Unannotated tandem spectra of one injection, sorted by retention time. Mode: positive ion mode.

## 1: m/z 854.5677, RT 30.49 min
Peak,mz,norm. int.
1,837.591,272
2,836.662,780
3,835.837,77
4,819.686,66
5,818.753,76
6,808.656,48
7,798.501,56
8,796.694,376
9,795.630,64
10,794.686,133
11,767.475,37
12,756.657,52
13,751.511,77
14,711.635,37
15,674.518,45
16,669.573,257
17,655.586,999
18,654.833,33
19,634.514,36
20,580.685,34
21,579.570,36
22,183.973,223

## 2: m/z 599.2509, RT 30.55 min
Peak,mz,norm. int.
1,582.219,999
2,581.587,176
3,580.529,45
4,543.329,80
5,542.404,22
6,367.268,25
7,343.243,23
8,339.965,180
9,313.240,978
10,269.175,76
11,225.146,351
12,203.144,26

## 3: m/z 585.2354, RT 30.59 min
Peak,mz,norm. int.
1,568.075,999
2,566.527,74
3,539.470,20
4,529.327,248
5,528.558,40
6,339.918,106
7,299.358,25
8,298.333,48
9,297.183,48
10,279.300,23
11,269.172,37
12,211.146,175

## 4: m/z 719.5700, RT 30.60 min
Peak,mz,norm. int.
1,702.470,38
2,701.576,999
3,593.518,22
4,578.564,32
5,465.330,193
6,463.299,74
7,381.326,25
8,380.255,32
9,362.322,20
10,185.014,76
11,183.999,956

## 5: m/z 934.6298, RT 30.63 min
Peak,mz,norm. int.
1,925.660,31
2,917.674,27
3,916.768,201
4,899.697,88
5,861.659,51
6,843.661,48
7,805.523,185
8,804.604,41
9,787.578,142
10,749.396,999
11,731.432,237
12,693.453,245
13,692.755,77
14,675.516,29
15,674.529,421
16,673.593,30
17,652.595,33
18,637.491,40
19,607.444,35
20,527.368,54
21,286.991,38
22,283.014,59

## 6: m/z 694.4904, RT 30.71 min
Peak,mz,norm. int.
1,685.607,47
2,677.514,84
3,676.515,235
4,666.507,22
5,659.448,41
6,648.561,21
7,638.421,205
8,637.454,31
9,608.143,41
10,607.407,999
11,582.444,32
12,532.553,47
13,514.541,45
14,509.705,22
15,355.349,26
16,337.339,162
17,319.340,66
18,311.359,33
19,184.982,35
20,184.009,195

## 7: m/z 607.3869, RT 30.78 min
Peak,mz,norm. int.
1,552.014,52
2,551.293,999
3,495.274,100

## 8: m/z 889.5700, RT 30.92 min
Peak,mz,norm. int.
1,771.780,49
2,678.394,44
3,629.524,78
4,623.443,42
5,607.551,164
6,606.544,62
7,572.824,43
8,505.226,76
9,407.249,48
10,341.306,64
11,314.288,44
12,287.232,38
13,285.022,136
14,284.739,43
15,284.020,290
16,283.017,999
17,192.031,38
18,185.075,63
19,184.072,495
20,137.818,38
21,95.127,37
22,95.085,47

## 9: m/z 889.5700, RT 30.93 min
Peak,mz,norm. int.
1,872.612,440
2,871.559,345
3,854.627,55
4,853.814,40
5,845.662,29
6,802.598,36
7,704.675,45
8,630.419,33
9,629.561,999
10,628.576,204
11,627.558,79
12,607.568,136
13,606.595,53
14,605.542,40
15,604.510,49
16,590.635,35
17,511.447,50
18,505.216,164
19,341.274,45
20,285.060,90
21,283.952,119
22,282.956,263

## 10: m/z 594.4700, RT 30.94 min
Peak,mz,norm. int.
1,594.470,246
2,509.404,29
3,186.076,43
4,185.076,63
5,184.072,248
6,124.999,40
7,106.110,29
8,105.109,283
9,104.106,999

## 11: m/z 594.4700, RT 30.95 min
Peak,mz,norm. int.
1,585.688,326
2,577.373,490
3,576.482,999
4,558.339,36
5,547.460,337
6,538.348,315
7,537.430,47
8,535.456,54
9,534.529,88
10,520.440,46
11,516.574,72
12,509.369,154
13,506.431,50
14,453.483,84
15,443.401,37
16,340.357,36
17,312.259,222
18,299.337,59
19,298.298,76
20,256.253,57
21,238.279,60
22,184.042,311

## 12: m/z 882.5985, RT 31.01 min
Peak,mz,norm. int.
1,874.433,54
2,865.684,75
3,864.595,553
4,847.811,35
5,846.629,73
6,823.675,59
7,808.492,37
8,795.588,127
9,741.760,36
10,683.778,111
11,641.567,35
12,627.643,48
13,623.458,160
14,622.474,999
15,621.501,112
16,601.709,52
17,600.525,166
18,522.143,45
19,287.033,64
20,284.049,57
21,283.007,244
22,184.022,109

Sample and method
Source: Homo sapiens
Instrument: LTQ Orbitrap Velos
Preparation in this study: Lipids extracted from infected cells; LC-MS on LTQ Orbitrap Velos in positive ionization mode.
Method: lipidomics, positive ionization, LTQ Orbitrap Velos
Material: cells
Strain: 2B4
Dose: MOI 5
Time: 72 h post-infection
Treatment: icSARS-CoV delta ORF6 mutant infection
Study: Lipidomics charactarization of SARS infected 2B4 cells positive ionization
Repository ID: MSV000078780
